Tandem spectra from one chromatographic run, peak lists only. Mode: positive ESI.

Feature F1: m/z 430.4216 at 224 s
59.0657;4
71.0873;7
88.1132;15
102.1321;3
111.0813;4
118.1226;5
123.0769;3
149.1302;4
165.0928;5
166.0874;5
191.1763;5
213.1957;8
225.2174;3
261.2559;4
281.2448;14
321.2713;5
325.3063;6
335.3306;5
349.3135;6
349.3241;5
359.3709;10
363.3521;4
367.3549;5
377.3354;9
377.3740;19
381.2936;5
381.3322;5
395.3130;7
395.3422;14
395.3840;100
413.2401;8
413.2872;11
413.3310;5
413.3627;37

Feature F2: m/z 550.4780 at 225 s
88.1136;14
113.1009;4
204.9816;3
219.1344;3
253.2269;4
453.3827;2
490.2467;12
490.2792;7
497.4476;4
515.4465;20
533.2781;3
533.3191;8
533.4486;58
550.4727;100

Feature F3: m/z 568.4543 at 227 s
74.0984;10
88.1134;10
123.1237;2
137.1310;3
147.1186;1
155.1093;1
237.1851;1
279.2292;20
319.2770;1
399.3429;1
473.4287;2
487.4480;12
497.4171;3
497.4365;4
497.4568;2
515.4112;2
515.4449;12
533.4508;33
551.4176;1
551.4628;12
568.4554;100

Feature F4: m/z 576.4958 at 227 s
279.2329;37
447.3462;5
523.4490;15
541.4448;3
541.4701;9
559.4722;100
576.4895;97

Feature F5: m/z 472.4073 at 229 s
59.0641;20
74.1013;2
88.1132;4
102.1293;2
132.1403;2
139.1136;1
191.1798;1
265.2540;1
293.1732;1
295.2966;2
315.1962;1
359.2989;1
363.3256;1
373.3336;3
377.3051;1
387.3292;1
389.2328;2
391.3178;2
391.3410;1
391.3926;9
399.2485;2
405.3705;6
409.4030;20
413.2663;16
414.2693;11
419.3343;2
419.3586;2
419.4029;1
423.3474;7
423.3800;3
437.4015;25
454.3863;3
455.3333;2
455.3720;7
455.4108;6
472.4093;100

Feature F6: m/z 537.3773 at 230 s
59.0640;39
59.0907;3
69.0383;4
88.1158;9
99.0489;4
129.0541;11
143.1477;4
146.1548;9
147.0630;10
147.1568;9
222.0859;4
239.2402;6
281.0522;14
282.0498;25
326.9609;6
342.0237;3
385.2933;98
403.3047;100
416.0353;9
429.3549;5
449.3622;4
474.4053;14
477.2986;7
477.3666;6
484.4095;7
484.4273;3
502.2166;4
502.3987;5
504.1103;20
505.3877;4
519.3725;4
519.4601;14
520.1333;11
520.2719;3
520.3814;4
520.4398;23

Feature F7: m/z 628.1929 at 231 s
207.0317;4
223.0628;22
241.0738;3
266.9981;15
281.0505;17
297.0829;7
341.0168;16
355.0692;83
371.1003;100
429.0881;15
445.1197;27
593.1553;8
611.1678;7
628.1931;82

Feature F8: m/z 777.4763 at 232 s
163.1087;3
179.1054;8
184.0738;3
217.1572;4
219.1735;37
260.1640;1
306.1028;2
346.1824;3
468.2082;4
524.2714;20
540.3354;1
564.3433;2
592.2632;4
592.2882;1
630.3076;3
630.3300;2
648.3236;36
673.3889;2
686.3762;5
704.3880;19
717.3524;2
717.3700;1
717.4765;1
733.3483;1
742.4437;8
759.4940;5
759.5510;11
760.4642;2
777.4786;100

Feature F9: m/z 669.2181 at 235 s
59.0632;16
203.1438;5
219.1735;57
279.0925;14
596.3340;3
596.3719;31
609.4567;3
611.4252;4
669.2192;100

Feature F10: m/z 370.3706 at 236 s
59.0627;18
59.0709;6
74.0994;4
83.0849;4
88.1140;14
102.1269;8
109.1017;4
135.1100;3
193.1966;4
195.1393;3
227.1261;4
268.2747;4
325.2864;8
335.2059;18
335.2705;16
352.3663;5
353.1284;4
353.3018;24
353.3381;100
370.3652;56

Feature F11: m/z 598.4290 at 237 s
405.3696;100
429.3639;5
447.3729;4
470.3857;3
527.4874;13
545.3830;15
545.4907;26
563.4926;23
581.4119;11
581.5142;40
598.4298;82

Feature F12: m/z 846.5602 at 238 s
149.0223;2
184.0733;15
351.3286;8
379.3210;2
391.2820;15
439.3409;24
456.3676;24
787.4985;3
828.5495;65
846.5551;100

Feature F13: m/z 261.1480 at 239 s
71.9537;4
72.0860;5
98.9759;100
99.9793;33
120.0881;5
140.0000;10
141.0039;26
141.0405;7
158.9964;24
159.0121;6
159.0314;21
159.9702;4
160.0010;29
160.0362;23
201.0250;18
201.0595;13
220.0566;14
226.1511;5

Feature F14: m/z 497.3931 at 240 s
59.0636;38
88.1129;4
125.0023;12
133.0949;9
183.0917;5
183.0975;8
184.1024;3
284.1784;8
350.2318;9
377.1924;5
402.3753;14
413.2466;12
414.2651;5
415.2708;54
415.2871;11
420.3641;18
434.4022;7
441.3114;10
453.2543;11
462.3985;100
479.3306;30
480.4025;14
480.4282;5

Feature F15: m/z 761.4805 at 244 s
179.1061;4
219.1738;80
688.3929;4
744.4541;11
761.4810;100

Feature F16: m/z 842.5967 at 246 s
184.0731;13
674.4377;11
806.5665;42
824.5763;57
842.5858;100

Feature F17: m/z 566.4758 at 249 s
88.1137;21
369.3513;48
479.3753;5
513.4329;2
531.4410;2
549.4450;2
566.4758;100

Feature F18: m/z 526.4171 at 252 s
59.0678;2
88.1143;6
89.0589;2
100.1165;2
133.0689;6
133.0912;2
177.0921;48
233.2257;2
327.1824;21
327.2194;2
341.1802;2
466.2851;6
473.4118;5
473.4440;3
473.4716;1
491.4390;4
508.3334;1
509.3877;4
509.4059;3
526.4102;100

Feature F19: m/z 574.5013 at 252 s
149.1321;4
209.1901;3
213.1891;3
227.1974;6
239.2782;4
241.2157;3
251.2418;4
255.2350;5
283.2636;5
311.2967;5
325.3138;5
339.3327;5
353.3405;3
367.3647;3
381.3763;4
401.4181;8
419.4259;42
437.4346;88
465.4291;42
521.4521;23
539.4635;38
557.4721;100
574.4933;74

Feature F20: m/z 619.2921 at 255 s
117.0131;3
339.2475;3
343.2930;1
361.1432;1
361.1595;2
417.2155;2
451.1045;1
507.1828;1
519.2319;1
533.2205;4
563.2139;3
563.2366;2
589.2792;23
601.4785;2
619.2932;100

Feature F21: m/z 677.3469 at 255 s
59.0643;10
101.1100;2
184.0741;2
558.1483;1
579.5353;1
616.1569;1
617.1749;29
617.3922;2
617.4208;5
617.4449;8
619.3849;2
619.4203;1
641.4537;1
677.3439;100

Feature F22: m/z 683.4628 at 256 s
59.0640;4
88.1145;2
119.0861;7
133.0631;3
235.1499;2
237.1563;2
237.1666;2
238.1687;4
293.2050;2
307.1097;3
411.1878;4
412.1673;1
412.1929;3
413.2649;3
414.1940;2
429.1949;2
430.1966;3
441.1848;3
442.1920;5
531.2631;3
532.2767;7
545.2708;2
546.2430;3
601.4172;2
621.4117;2
623.2969;2
623.4155;2
623.4409;2
642.2428;2
642.2780;9
666.3503;46
666.4404;3
683.4548;100

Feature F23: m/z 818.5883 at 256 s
184.0723;10
635.4584;4
759.4520;7
800.5710;16
818.5825;100

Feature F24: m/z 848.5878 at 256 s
184.0718;20
830.5631;100

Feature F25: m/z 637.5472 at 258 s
59.0645;13
321.2358;2
393.0991;2
395.2806;1
525.1727;8
581.2333;15
601.4560;5
605.4461;1
620.3002;15
637.5488;100

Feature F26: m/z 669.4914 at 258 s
59.0639;1
279.0884;1
475.2842;1
486.4297;10
610.4186;16
669.4881;100

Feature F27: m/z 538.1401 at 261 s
59.0671;7
207.0329;41
223.0650;100
225.0449;8
281.0510;98
283.0499;11
297.0760;5
297.0870;3
299.0583;28
397.3645;14
462.3959;4
497.2717;6
503.1050;6
503.1253;10
505.1093;8
521.1141;81
521.3885;12

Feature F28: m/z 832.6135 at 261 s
184.0730;16
756.5513;100
774.5550;79
814.5690;9
832.6022;80

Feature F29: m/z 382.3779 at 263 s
59.0647;54
88.1126;16
100.1164;5
102.0936;4
102.1284;2
161.0931;2
179.1078;2
215.1888;2
239.1656;2
281.1483;6
284.3022;3
324.3245;6
340.3253;2
347.1905;4
347.2509;3
347.2821;5
350.3118;2
364.2940;2
364.3245;7
364.3544;4
365.2214;2
365.2569;4
365.2920;11
365.3117;2
365.3430;23
382.3765;100

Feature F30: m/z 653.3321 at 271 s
83.0505;1
211.0490;1
353.1878;3
369.1883;1
383.1964;2
391.1090;4
417.1443;1
447.1445;1
447.1748;10
526.4756;1
542.3418;2
549.2960;1
636.3925;4
653.3361;100

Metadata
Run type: pooled QC
Study: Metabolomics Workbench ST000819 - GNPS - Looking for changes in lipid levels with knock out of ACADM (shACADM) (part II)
